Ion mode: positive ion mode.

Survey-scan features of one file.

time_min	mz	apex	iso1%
15.86	391.294	1.6e2	-
15.86	668.614	1.5e2	-
15.86	652.572	1.1e2	-
15.86	473.490	4.3e1	-
15.87	500.425	1.6e2	-
15.87	584.617	1.0e2	-
15.87	341.292	8.7e1	-
15.87	497.383	6.0e1	-
15.87	442.350	5.8e1	-
15.87	864.677	4.8e1	-
15.88	363.273	1.5e2	-
15.88	377.301	1.1e2	-
15.88	704.703	8.5e1	-
15.88	378.314	7.2e1	-
15.88	667.691	6.4e1	-
15.88	501.527	5.5e1	-
15.88	456.359	4.9e1	-
15.89	598.642	1.0e2	-
15.89	515.548	5.3e1	-
15.89	396.233	3.7e1	-
15.90	700.669	1.2e2	-
15.90	419.338	1.1e2	-
15.90	455.352	8.4e1	-
15.90	357.268	8.1e1	-
15.90	569.472	7.1e1	-
15.90	141.991	6.5e1	-
15.90	329.295	4.6e1	-
15.90	413.278	4.0e1	-
15.91	488.422	2.0e2	-
15.91	439.398	1.6e2	-
15.91	527.437	1.2e2	-
15.91	335.279	1.1e2	-
15.91	397.345	1.0e2	-
15.91	653.563	8.9e1	-
15.91	339.271	4.7e1	-
15.91	623.632	2.0e2	-
15.91	517.457	1.9e2	-
15.91	655.599	1.3e2	-
15.91	702.691	1.0e2	48
15.91	443.342	9.7e1	-
